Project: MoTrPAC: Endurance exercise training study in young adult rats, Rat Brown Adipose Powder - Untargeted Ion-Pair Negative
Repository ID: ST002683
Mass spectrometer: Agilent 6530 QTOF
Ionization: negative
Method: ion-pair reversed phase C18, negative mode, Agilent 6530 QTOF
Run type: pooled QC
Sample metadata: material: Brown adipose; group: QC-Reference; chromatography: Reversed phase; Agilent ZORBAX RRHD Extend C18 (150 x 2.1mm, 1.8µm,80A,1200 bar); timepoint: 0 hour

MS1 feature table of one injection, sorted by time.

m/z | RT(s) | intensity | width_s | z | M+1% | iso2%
600.955 | 218 | 2.0e3 | 13 | - | - | -
431.943 | 218 | 2.0e3 | 38 | - | - | -
429.949 | 219 | 4.3e3 | 39 | - | - | -
440.029 | 219 | 2.3e3 | 9 | - | - | -
605.911 | 219 | 2.1e3 | 36 | - | - | -
134.895 | 220 | 3.8e3 | 8 | - | - | -
492.946 | 220 | 3.5e3 | 43 | - | - | -
343.993 | 222 | 2.9e3 | 11 | - | - | -
359.046 | 223 | 2.4e3 | 8 | - | - | -
214.989 | 223 | 2.3e3 | 8 | - | - | -
168.028 | 224 | 6.3e3 | 9 | - | - | -
320.098 | 224 | 5.9e3 | 7 | - | - | -
151.063 | 224 | 4.2e3 | 7 | - | - | -
515.046 | 224 | 3.9e3 | 6 | - | - | -
336.064 | 224 | 3.3e3 | 5 | - | - | -
354.034 | 224 | 3.2e3 | 6 | - | - | -
372.999 | 224 | 2.7e3 | 6 | - | - | -
500.080 | 224 | 2.6e3 | 6 | - | - | -
263.991 | 224 | 2.4e3 | 16 | - | - | -
700.046 | 224 | 2.3e3 | 4 | 1 | 54 | -
430.971 | 224 | 2.2e3 | 5 | - | - | -
358.045 | 224 | 2.0e3 | 6 | - | - | -
346.011 | 225 | 7.5e3 | 6 | 1 | 33 | -
337.063 | 225 | 6.8e3 | 7 | - | - | -
183.971 | 225 | 6.4e3 | 5 | - | - | -
371.001 | 225 | 5.6e3 | 6 | - | - | -
414.127 | 225 | 4.2e3 | 8 | 1 | 26 | -
102.056 | 225 | 3.5e3 | 8 | - | - | -
522.064 | 225 | 3.3e3 | 6 | - | - | -
537.027 | 225 | 3.1e3 | 7 | - | - | -
215.961 | 225 | 3.1e3 | 5 | - | - | -
516.047 | 225 | 2.6e3 | 6 | - | - | -
540.037 | 225 | 2.5e3 | 6 | 1 | 32 | 72
544.045 | 225 | 2.1e3 | 7 | - | - | -
723.029 | 225 | 2.1e3 | 5 | - | - | -
445.936 | 225 | 2.0e3 | 7 | - | - | -
353.028 | 226 | 7.0e3 | 8 | - | - | -
258.980 | 226 | 3.0e3 | 5 | - | - | -
538.030 | 226 | 2.6e3 | 6 | - | - | -
436.983 | 226 | 2.4e3 | 4 | - | - | -
261.987 | 227 | 5.5e3 | 9 | - | - | -
244.014 | 227 | 4.5e3 | 11 | - | - | -
326.017 | 227 | 3.4e3 | 12 | - | - | -
425.993 | 228 | 3.1e3 | 7 | - | - | -
419.976 | 228 | 2.9e3 | 10 | - | - | -
134.895 | 229 | 4.8e3 | 10 | - | - | -
366.999 | 229 | 3.3e3 | 15 | - | - | -
436.108 | 229 | 2.7e3 | 12 | - | - | -
408.020 | 229 | 2.7e3 | 7 | - | - | -
114.935 | 229 | 2.6e3 | 14 | - | - | -
250.030 | 229 | 2.3e3 | 12 | - | - | -
402.003 | 229 | 2.1e3 | 6 | - | - | -
443.036 | 230 | 3.7e3 | 9 | - | - | -
425.063 | 231 | 3.1e3 | 7 | - | - | -
440.030 | 231 | 2.7e3 | 7 | - | - | -
349.077 | 232 | 3.7e3 | 7 | - | - | -
383.012 | 232 | 2.4e3 | 9 | - | - | -
385.008 | 232 | 2.3e3 | 9 | - | - | -
465.018 | 232 | 2.1e3 | 8 | - | - | -
698.934 | 232 | 2.0e3 | 13 | - | - | -
598.957 | 233 | 3.5e3 | 28 | - | - | -
400.979 | 234 | 3.7e3 | 29 | - | - | -
370.921 | 234 | 3.0e3 | 35 | - | - | -
440.968 | 234 | 2.8e3 | 27 | - | - | -
210.924 | 234 | 2.4e3 | 29 | - | - | -
305.024 | 235 | 2.9e3 | 29 | - | - | -
552.890 | 235 | 2.5e3 | 13 | - | - | -
452.919 | 235 | 2.3e3 | 9 | - | - | -
416.980 | 236 | 4.3e3 | 28 | - | - | -
492.945 | 236 | 4.0e3 | 27 | - | - | -
613.921 | 236 | 2.0e3 | 10 | - | - | -
218.007 | 237 | 3.3e3 | 28 | - | - | -
534.923 | 237 | 3.1e3 | 23 | - | - | -
223.020 | 237 | 2.6e3 | 33 | - | - | -
512.939 | 237 | 2.1e3 | 16 | - | - | -
507.867 | 237 | 2.0e3 | 5 | - | - | -
392.965 | 238 | 8.7e3 | 31 | - | - | -
556.970 | 238 | 5.7e3 | 27 | - | - | -
334.977 | 238 | 3.6e3 | 28 | - | - | -
102.976 | 238 | 2.4e3 | 45 | - | - | -
632.955 | 238 | 2.3e3 | 29 | - | - | -
443.894 | 238 | 2.3e3 | 23 | - | - | -
628.872 | 238 | 2.2e3 | 23 | - | - | -
387.027 | 238 | 2.1e3 | 28 | - | - | -
600.955 | 238 | 2.0e3 | 20 | - | - | -
516.955 | 239 | 5.6e3 | 28 | - | - | -
410.939 | 239 | 4.5e3 | 97 | - | - | -
538.999 | 239 | 3.2e3 | 25 | - | - | -
638.969 | 239 | 2.8e3 | 14 | - | - | -
176.988 | 239 | 2.6e3 | 28 | - | - | -
258.990 | 239 | 2.6e3 | 26 | - | - | -
674.942 | 239 | 2.6e3 | 27 | 1 | 56 | -
692.916 | 239 | 2.4e3 | 26 | - | - | -
227.920 | 239 | 2.4e3 | 29 | - | - | -
528.906 | 239 | 2.3e3 | 26 | - | - | -
640.964 | 239 | 2.0e3 | 14 | - | - | -
396.876 | 240 | 2.9e3 | 15 | - | - | -
550.889 | 240 | 2.5e3 | 23 | - | - | -
307.931 | 240 | 2.2e3 | 27 | - | - | -
652.915 | 240 | 2.0e3 | 18 | - | - | -
449.912 | 241 | 3.1e3 | 9 | - | - | -
496.927 | 241 | 2.2e3 | 22 | - | - | -
238.971 | 241 | 2.1e3 | 34 | - | - | -
618.924 | 241 | 2.1e3 | 26 | - | - | -
498.983 | 242 | 5.1e3 | 27 | - | - | -
558.962 | 242 | 3.3e3 | 28 | - | - | -
393.965 | 242 | 2.2e3 | 29 | - | - | -
474.968 | 243 | 7.6e3 | 28 | - | - | -
463.012 | 243 | 4.9e3 | 26 | - | - | -
574.948 | 243 | 4.2e3 | 27 | - | - | -
352.948 | 243 | 3.3e3 | 28 | - | - | -
656.955 | 243 | 2.5e3 | 17 | - | - | -
398.876 | 243 | 2.3e3 | 15 | - | - | -
593.951 | 243 | 2.3e3 | 27 | - | - | -
680.958 | 243 | 2.2e3 | 27 | - | - | -
517.965 | 243 | 2.2e3 | 24 | - | - | -
374.992 | 244 | 8.7e3 | 28 | 1 | 17 | -
422.997 | 244 | 5.9e3 | 27 | - | - | -
340.995 | 244 | 5.6e3 | 27 | - | - | -
482.982 | 244 | 3.6e3 | 28 | - | - | -
510.934 | 244 | 3.0e3 | 27 | - | - | -
450.920 | 244 | 2.8e3 | 20 | - | - | -
371.886 | 244 | 2.2e3 | 34 | - | - | -
732.930 | 244 | 2.1e3 | 10 | - | - | -
610.907 | 244 | 2.0e3 | 22 | - | - | -
529.924 | 245 | 6.7e3 | 28 | - | - | -
580.984 | 245 | 2.9e3 | 27 | - | - | -
518.951 | 245 | 2.7e3 | 26 | - | - | -
415.980 | 245 | 2.2e3 | 34 | - | - | -
232.869 | 246 | 6.4e3 | 33 | - | - | -
480.985 | 246 | 6.4e3 | 28 | - | - | -
394.961 | 246 | 3.7e3 | 31 | - | - | -
531.920 | 246 | 3.5e3 | 29 | - | - | -
504.999 | 246 | 2.9e3 | 27 | - | - | -
490.836 | 246 | 2.3e3 | 24 | - | - | -
452.921 | 246 | 2.3e3 | 17 | - | - | -
530.920 | 246 | 2.2e3 | 10 | - | - | -
587.938 | 246 | 2.0e3 | 31 | - | - | -
476.964 | 247 | 3.9e3 | 27 | - | - | -
532.923 | 247 | 3.0e3 | 28 | - | - | -
592.938 | 247 | 2.8e3 | 30 | - | - | -
656.947 | 247 | 2.6e3 | 12 | - | - | -
525.900 | 247 | 2.3e3 | 11 | - | - | -
363.922 | 247 | 2.1e3 | 38 | - | - | -
522.971 | 247 | 2.1e3 | 13 | - | - | -
647.896 | 247 | 2.0e3 | 20 | - | - | -
434.951 | 248 | 5.1e3 | 28 | - | - | -
412.934 | 248 | 3.8e3 | 54 | - | - | -
576.939 | 248 | 3.5e3 | 29 | - | - | -
554.873 | 248 | 2.6e3 | 22 | - | - | -
497.982 | 248 | 2.4e3 | 32 | - | - | -
258.864 | 248 | 2.3e3 | 27 | - | - | -
536.918 | 248 | 2.3e3 | 27 | - | - | -
456.995 | 249 | 5.1e3 | 27 | - | - | -
368.923 | 249 | 3.9e3 | 33 | - | - | -
494.937 | 249 | 3.0e3 | 28 | - | - | -
449.916 | 249 | 2.9e3 | 24 | - | - | -
436.949 | 249 | 2.9e3 | 22 | - | - | -
531.979 | 249 | 2.7e3 | 28 | - | - | -
650.928 | 249 | 2.2e3 | 29 | - | - | -
202.988 | 249 | 2.2e3 | 27 | - | - | -
623.881 | 249 | 2.1e3 | 22 | - | - | -
612.908 | 249 | 2.1e3 | 21 | - | - | -
398.982 | 250 | 8.5e3 | 30 | - | - | -
511.952 | 250 | 5.5e3 | 27 | - | - | -
234.866 | 250 | 3.9e3 | 31 | - | - | -
296.900 | 250 | 3.2e3 | 28 | - | - | -
314.873 | 250 | 2.8e3 | 29 | - | - | -
327.956 | 250 | 2.3e3 | 18 | - | - | -
270.943 | 250 | 2.3e3 | 28 | - | - | -
562.987 | 250 | 2.1e3 | 24 | - | - | -
658.944 | 250 | 2.1e3 | 21 | - | - | -
462.924 | 250 | 2.0e3 | 31 | - | - | -
390.859 | 251 | 3.1e3 | 26 | - | - | -
616.928 | 251 | 2.7e3 | 21 | - | - | -
448.918 | 251 | 2.3e3 | 29 | - | - | -
414.925 | 251 | 2.3e3 | 24 | - | - | -
607.904 | 251 | 2.1e3 | 28 | - | - | -
265.829 | 251 | 2.0e3 | 18 | - | - | -
658.935 | 251 | 2.0e3 | 13 | - | - | -
435.965 | 252 | 4.3e3 | 28 | - | - | -
207.967 | 252 | 3.2e3 | 23 | - | - | -
552.883 | 252 | 2.6e3 | 13 | - | - | -
472.865 | 252 | 2.3e3 | 25 | - | - | -
378.907 | 252 | 2.3e3 | 20 | - | - | -
366.923 | 252 | 2.2e3 | 36 | - | - | -
504.935 | 252 | 2.1e3 | 28 | - | - | -
689.905 | 252 | 2.1e3 | 14 | - | - | -
605.910 | 253 | 3.0e3 | 28 | - | - | -
638.973 | 253 | 2.7e3 | 15 | - | - | -
687.911 | 253 | 2.3e3 | 25 | - | - | -
507.926 | 253 | 2.2e3 | 29 | - | - | -
318.975 | 254 | 4.3e3 | 37 | - | - | -
349.939 | 254 | 2.9e3 | 27 | - | - | -
225.925 | 254 | 2.5e3 | 27 | - | - | -
523.908 | 254 | 2.3e3 | 26 | - | - | -
472.964 | 254 | 2.0e3 | 8 | - | - | -
423.867 | 254 | 2.0e3 | 10 | - | - | -
205.846 | 254 | 2.0e3 | 30 | - | - | -
282.084 | 255 | 3.7e3 | 7 | - | - | -
550.884 | 255 | 2.0e3 | 7 | - | - | -
234.011 | 257 | 2.0e3 | 6 | - | - | -
132.030 | 258 | 7.0e3 | 6 | - | - | -
229.998 | 258 | 6.6e3 | 8 | - | - | -
199.851 | 258 | 4.1e3 | 36 | - | - | -
247.973 | 258 | 3.3e3 | 5 | - | - | -
303.015 | 258 | 3.2e3 | 6 | - | - | -
237.974 | 258 | 2.4e3 | 14 | - | - | -
291.063 | 258 | 2.3e3 | 5 | - | - | -
287.050 | 259 | 3.9e3 | 6 | - | - | -
317.981 | 259 | 3.7e3 | 5 | - | - | -
200.973 | 259 | 2.9e3 | 5 | - | - | -
312.001 | 259 | 2.7e3 | 7 | - | - | -
136.044 | 259 | 2.3e3 | 4 | - | - | -
386.988 | 260 | 3.2e3 | 7 | - | - | -
244.963 | 260 | 2.9e3 | 6 | - | - | -
248.936 | 263 | 2.5e3 | 8 | - | - | -
335.049 | 265 | 8.8e3 | 7 | 1 | 17 | -
282.955 | 265 | 4.5e3 | 10 | - | - | -
373.026 | 265 | 3.3e3 | 8 | - | - | -
298.958 | 265 | 2.2e3 | 11 | - | - | -
300.953 | 266 | 3.6e3 | 11 | - | - | -
346.994 | 266 | 2.5e3 | 5 | - | - | -
366.960 | 266 | 2.2e3 | 7 | - | - | -
407.013 | 266 | 2.1e3 | 6 | - | - | -
361.957 | 266 | 2.1e3 | 9 | - | - | -
342.984 | 267 | 4.8e3 | 9 | - | - | -
166.013 | 267 | 4.3e3 | 9 | - | - | -
364.965 | 267 | 4.3e3 | 11 | - | - | -
325.010 | 267 | 4.2e3 | 9 | - | - | -
380.958 | 267 | 2.8e3 | 10 | - | - | -
446.967 | 267 | 2.2e3 | 11 | - | - | -
504.943 | 267 | 2.2e3 | 7 | - | - | -
466.982 | 267 | 2.1e3 | 9 | - | - | -
352.009 | 267 | 2.1e3 | 27 | - | - | -
480.890 | 268 | 2.0e3 | 14 | - | - | -
344.981 | 268 | 2.0e3 | 9 | - | - | -
611.925 | 270 | 3.1e3 | 34 | - | - | -
482.986 | 270 | 3.0e3 | 21 | - | - | -
365.136 | 271 | 4.4e3 | 9 | - | - | -
423.001 | 271 | 4.4e3 | 18 | - | - | -
440.971 | 271 | 2.3e3 | 8 | - | - | -
523.912 | 271 | 2.2e3 | 13 | - | - | -
549.952 | 271 | 2.0e3 | 10 | - | - | -
202.988 | 271 | 2.0e3 | 14 | - | - | -
689.904 | 272 | 2.0e3 | 6 | - | - | -
511.953 | 273 | 4.6e3 | 18 | - | - | -
431.943 | 273 | 2.9e3 | 14 | - | - | -
525.902 | 273 | 2.6e3 | 30 | 1 | 50 | -
528.909 | 273 | 2.4e3 | 14 | - | - | -
327.956 | 273 | 2.0e3 | 57 | - | - | -
510.935 | 274 | 2.6e3 | 16 | - | - | -
552.886 | 274 | 2.0e3 | 10 | - | - | -
480.984 | 275 | 5.2e3 | 27 | - | - | -
610.908 | 275 | 2.1e3 | 11 | - | - | -
658.942 | 275 | 2.1e3 | 47 | - | - | -
159.940 | 276 | 4.6e3 | 74 | - | - | -
556.970 | 276 | 4.6e3 | 16 | - | - | -
353.963 | 276 | 3.6e3 | 78 | - | - | -
507.928 | 276 | 2.5e3 | 16 | - | - | -
390.858 | 276 | 2.4e3 | 15 | - | - | -
638.973 | 276 | 2.1e3 | 71 | - | - | -
616.933 | 276 | 2.1e3 | 8 | - | - | -
176.988 | 276 | 2.0e3 | 5 | - | - | -
538.998 | 277 | 3.1e3 | 24 | - | - | -
371.891 | 277 | 2.4e3 | 8 | - | - | -
532.923 | 277 | 2.4e3 | 59 | - | - | -
558.962 | 277 | 2.3e3 | 10 | - | - | -
593.950 | 277 | 2.2e3 | 59 | - | - | -
472.968 | 278 | 2.0e3 | 32 | - | - | -
346.056 | 279 | 2.8e3 | 7 | - | - | -
495.015 | 279 | 2.1e3 | 7 | - | - | -
504.040 | 280 | 4.3e3 | 9 | 1 | 43 | 41
103.921 | 280 | 3.8e3 | 10 | - | - | -
173.962 | 280 | 3.3e3 | 7 | - | - | -
486.067 | 280 | 2.8e3 | 9 | - | - | -
451.114 | 280 | 2.5e3 | 5 | - | - | -
540.006 | 280 | 2.3e3 | 11 | - | - | -
377.937 | 280 | 2.3e3 | 10 | - | - | -
379.976 | 280 | 2.3e3 | 9 | - | - | -
431.069 | 280 | 2.2e3 | 9 | - | - | -
349.065 | 280 | 2.0e3 | 8 | - | - | -
419.931 | 280 | 2.0e3 | 8 | - | - | -
246.075 | 281 | 8.1e3 | 9 | - | - | -
337.026 | 281 | 6.7e3 | 7 | 1 | 37 | -
340.034 | 281 | 6.1e3 | 8 | - | - | -
422.037 | 281 | 5.2e3 | 8 | 1 | 30 | -
509.121 | 281 | 4.2e3 | 5 | - | - | -
445.091 | 281 | 4.2e3 | 5 | - | - | -
351.133 | 281 | 4.0e3 | 5 | - | - | -
427.118 | 281 | 3.8e3 | 6 | - | - | -
498.021 | 281 | 3.5e3 | 9 | - | - | -
442.083 | 281 | 3.4e3 | 5 | - | - | -
536.999 | 281 | 3.3e3 | 6 | - | - | -
360.163 | 281 | 3.3e3 | 5 | - | - | -
331.091 | 281 | 3.3e3 | 9 | - | - | -
328.078 | 281 | 3.2e3 | 6 | - | - | -
255.105 | 281 | 2.9e3 | 7 | - | - | -
372.993 | 281 | 2.8e3 | 7 | - | - | -
586.042 | 281 | 2.8e3 | 7 | - | - | -
342.029 | 281 | 2.7e3 | 9 | - | - | -
337.927 | 281 | 2.7e3 | 8 | - | - | -
470.975 | 281 | 2.6e3 | 8 | - | - | -
413.095 | 281 | 2.5e3 | 9 | - | - | -
436.149 | 281 | 2.4e3 | 7 | - | - | -
454.998 | 281 | 2.3e3 | 7 | - | - | -
480.051 | 281 | 2.3e3 | 9 | - | - | -
527.095 | 281 | 2.2e3 | 4 | - | - | -
446.054 | 281 | 2.1e3 | 7 | - | - | -
420.035 | 281 | 2.0e3 | 4 | - | - | -
404.064 | 282 | 6.6e3 | 10 | 1 | 31 | -
173.102 | 282 | 4.9e3 | 7 | - | - | -
419.031 | 282 | 3.4e3 | 8 | - | - | -
500.007 | 282 | 2.7e3 | 5 | - | - | -
580.024 | 283 | 3.3e3 | 8 | - | - | -
373.992 | 284 | 3.8e3 | 31 | - | - | -
501.028 | 284 | 2.6e3 | 9 | - | - | -
554.972 | 284 | 2.0e3 | 7 | - | - | -
656.944 | 286 | 2.1e3 | 9 | - | - | -
146.046 | 289 | 2.6e3 | 5 | - | - | -
244.015 | 291 | 3.5e3 | 8 | - | - | -
326.017 | 291 | 2.4e3 | 7 | - | - | -
408.022 | 291 | 2.1e3 | 8 | - | - | -
552.884 | 292 | 2.0e3 | 27 | - | - | -
289.883 | 295 | 4.8e3 | 78 | - | - | -
687.912 | 295 | 2.3e3 | 52 | - | - | -
510.934 | 295 | 2.2e3 | 25 | - | - | -
534.923 | 296 | 2.3e3 | 19 | - | - | -
490.831 | 296 | 2.0e3 | 13 | - | - | -
428.027 | 297 | 4.0e3 | 10 | - | - | -
368.923 | 297 | 3.5e3 | 55 | - | - | -
605.036 | 298 | 5.8e3 | 10 | - | - | -
569.103 | 298 | 3.7e3 | 8 | - | - | -
390.860 | 298 | 2.1e3 | 17 | - | - | -
166.018 | 299 | 2.8e3 | 10 | - | - | -
525.901 | 299 | 2.6e3 | 51 | - | - | -
202.987 | 299 | 2.3e3 | 47 | - | - | -
558.959 | 299 | 2.2e3 | 20 | - | - | -
394.961 | 300 | 3.2e3 | 52 | - | - | -
367.916 | 301 | 4.6e3 | 93 | - | - | -
347.946 | 302 | 7.1e3 | 90 | - | - | -
368.064 | 302 | 3.2e3 | 10 | - | - | -
523.908 | 302 | 2.6e3 | 25 | - | - | -
385.985 | 302 | 2.3e3 | 9 | - | - | -
156.945 | 303 | 2.3e3 | 42 | - | - | -
268.938 | 303 | 2.1e3 | 25 | - | - | -
616.930 | 303 | 2.0e3 | 20 | - | - | -
476.966 | 304 | 3.5e3 | 18 | - | - | -
390.858 | 304 | 2.0e3 | 37 | - | - | -
656.953 | 304 | 2.0e3 | 29 | - | - | -
504.999 | 305 | 2.6e3 | 43 | - | - | -
471.937 | 305 | 2.4e3 | 27 | - | - | -
527.915 | 305 | 2.1e3 | 22 | - | - | -
425.922 | 305 | 2.0e3 | 23 | - | - | -
482.984 | 307 | 2.3e3 | 39 | - | - | -
463.021 | 309 | 4.0e3 | 7 | 1 | 42 | -
448.066 | 309 | 2.8e3 | 7 | - | - | -
478.992 | 309 | 2.5e3 | 7 | - | - | -
526.007 | 310 | 2.6e3 | 9 | - | - | -
631.956 | 310 | 2.4e3 | 70 | - | - | -
499.977 | 310 | 2.2e3 | 19 | - | - | -
527.925 | 310 | 2.1e3 | 14 | - | - | -
447.062 | 311 | 5.3e3 | 8 | - | - | -
525.005 | 311 | 3.8e3 | 9 | - | - | -
274.104 | 312 | 6.7e3 | 6 | - | - | -
605.910 | 312 | 3.2e3 | 73 | - | - | -
613.915 | 312 | 2.1e3 | 6 | - | - | -
517.964 | 312 | 2.1e3 | 46 | - | - | -
445.815 | 312 | 2.0e3 | 61 | - | - | -
429.949 | 313 | 6.3e3 | 80 | - | - | -
440.971 | 313 | 2.3e3 | 40 | - | - | -
250.981 | 313 | 2.1e3 | 31 | - | - | -
414.925 | 313 | 2.0e3 | 33 | - | - | -
534.929 | 314 | 2.4e3 | 29 | - | - | -
705.883 | 314 | 2.1e3 | 23 | - | - | -
452.920 | 314 | 2.1e3 | 21 | - | - | -
416.980 | 315 | 3.8e3 | 54 | - | - | -
334.977 | 315 | 3.1e3 | 56 | - | - | -
576.937 | 315 | 2.8e3 | 38 | - | - | -
492.948 | 315 | 2.7e3 | 24 | - | - | -
598.958 | 315 | 2.6e3 | 61 | - | - | -
225.925 | 315 | 2.1e3 | 67 | - | - | -
423.867 | 315 | 2.1e3 | 53 | - | - | -
575.945 | 315 | 2.1e3 | 30 | - | - | -
516.955 | 316 | 4.5e3 | 43 | - | - | -
704.908 | 316 | 2.0e3 | 47 | - | - | -
507.866 | 316 | 2.0e3 | 13 | - | - | -
340.995 | 317 | 3.9e3 | 47 | - | - | -
463.016 | 317 | 3.0e3 | 18 | - | - | -
491.957 | 317 | 2.4e3 | 7 | - | - | -
498.984 | 318 | 3.9e3 | 56 | - | - | -
303.902 | 318 | 2.4e3 | 43 | - | - | -
277.054 | 318 | 2.3e3 | 5 | - | - | -
294.977 | 318 | 2.0e3 | 7 | - | - | -
195.051 | 319 | 3.1e3 | 8 | - | - | -
436.953 | 319 | 2.7e3 | 46 | - | - | -
467.034 | 320 | 2.7e3 | 9 | - | - | -
227.922 | 320 | 2.6e3 | 51 | - | - | -
623.883 | 320 | 2.2e3 | 48 | 1 | 53 | -
544.978 | 320 | 2.2e3 | 8 | - | - | -
